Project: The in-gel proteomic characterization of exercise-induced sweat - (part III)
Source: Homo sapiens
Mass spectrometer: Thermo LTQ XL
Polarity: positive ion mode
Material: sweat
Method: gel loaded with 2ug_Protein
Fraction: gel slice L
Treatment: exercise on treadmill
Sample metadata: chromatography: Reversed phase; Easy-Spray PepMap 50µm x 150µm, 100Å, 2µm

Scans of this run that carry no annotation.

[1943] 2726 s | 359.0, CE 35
(244.1 350); (268.1 934); (269.1 1736); (270.0 2183); (271.1 701); (287.1 529); (288.2 511); (300.1 359)
(314.2 319); (317.9 497); (327.0 1182); (330.8 348); (338.2 342); (340.6 4075); (341.2 10000); (342.3 476)
(343.1 341); (359.0 944)

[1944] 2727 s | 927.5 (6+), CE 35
(758.5 2954); (780.1 3472); (858.8 2915); (882.4 2942); (902.0 2690); (904.1 3799); (905.8 2659); (957.8 3989)
(973.1 3787); (983.8 4961); (994.1 2876); (1008.7 2673); (1129.8 3918); (1138.6 3743); (1179.9 4602); (1182.4 3892)
(1197.1 3389); (1201.6 10000)

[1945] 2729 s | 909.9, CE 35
(810.8 3293); (851.9 4714); (861.9 8774); (864.8 10000); (873.6 4102); (874.7 4661); (875.7 5879); (878.5 4465)
(884.4 5391); (885.9 7642); (887.0 9277); (887.9 4727); (889.6 6777); (890.4 3926); (891.8 3440); (896.5 4629)
(897.3 9448); (898.1 5391)

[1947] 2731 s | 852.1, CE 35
(760.5 1262); (799.3 1339); (801.3 2074); (807.9 2297); (811.1 2072); (816.3 1659); (822.6 3389); (825.1 1387)
(827.7 10000); (829.3 4910); (830.5 1425); (831.3 2605); (832.3 1863); (833.6 6816); (834.5 5894); (836.2 6865)
(837.0 3936); (838.0 5444)

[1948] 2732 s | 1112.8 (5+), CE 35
(953.5 2197); (959.4 3435); (1053.5 4224); (1081.9 5015); (1095.5 1831); (1171.5 2338); (1196.7 5225); (1200.2 2137)
(1201.6 3623); (1202.2 10000); (1203.2 4880); (1214.1 2480); (1214.9 2065); (1224.7 2305); (1253.7 3931); (1343.7 2646)
(1437.9 1940); (1438.7 2025)

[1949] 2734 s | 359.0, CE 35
(268.1 430); (269.2 1730); (270.1 1592); (271.2 988); (287.0 267); (288.0 386); (313.2 335); (314.1 273)
(315.0 268); (317.2 279); (318.0 374); (326.9 634); (331.1 328); (339.0 464); (341.0 10000); (342.1 310)
(343.0 304); (358.9 926)

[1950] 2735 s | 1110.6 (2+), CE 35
(1077.3 2335); (1078.4 2703); (1079.7 5376); (1080.4 6353); (1081.6 2515); (1088.5 1661); (1091.4 3367); (1092.7 1792)
(1161.5 1351); (1197.0 4932); (1198.2 2678); (1199.4 10000); (1200.1 8228); (1201.3 1741); (1202.1 1438); (1209.4 1823)
(1211.7 2966); (1212.6 7612)

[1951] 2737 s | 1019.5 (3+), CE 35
(461.5 2335); (807.5 4927); (908.5 2815); (956.8 4136); (979.4 5532); (1001.5 3228); (1075.3 3328); (1077.5 2311)
(1091.0 4038); (1092.0 3093); (1116.9 3220); (1125.6 3010); (1209.9 5000); (1290.0 6562); (1299.0 10000); (1327.1 2908)
(1327.8 2482); (1456.0 2494)

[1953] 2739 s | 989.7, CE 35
(924.8 5083); (926.7 6719); (933.0 6318); (942.8 8936); (951.4 5439); (957.6 5830); (959.2 7012); (960.8 4446)
(964.4 4290); (965.6 7534); (968.1 4695); (969.3 4309); (970.2 7041); (971.1 4321); (972.3 10000); (973.5 7949)
(976.4 5615); (977.7 5347)

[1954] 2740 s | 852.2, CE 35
(753.8 1411); (810.9 1958); (816.4 1644); (817.9 1398); (823.8 3711); (826.0 2032); (827.6 7017); (828.6 7236)
(829.4 9844); (830.3 4126); (831.2 1367); (832.0 3391); (833.1 4460); (834.3 10000); (836.2 4543); (837.3 9229)
(839.3 1753); (841.0 1295)

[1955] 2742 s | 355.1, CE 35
(267.1 10000); (268.9 208); (285.0 1846); (336.4 210); (337.1 416); (339.2 456)

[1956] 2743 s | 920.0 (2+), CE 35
(478.4 3281); (591.4 2147); (662.5 2024); (733.6 1266); (806.6 2908); (820.6 4360); (977.6 1750); (978.6 1849)
(979.5 10000); (980.5 2261); (981.1 1448); (982.2 2046); (1020.6 1626); (1230.8 6748); (1248.8 1320); (1317.9 3538)
(1361.8 1838); (1464.9 1913)
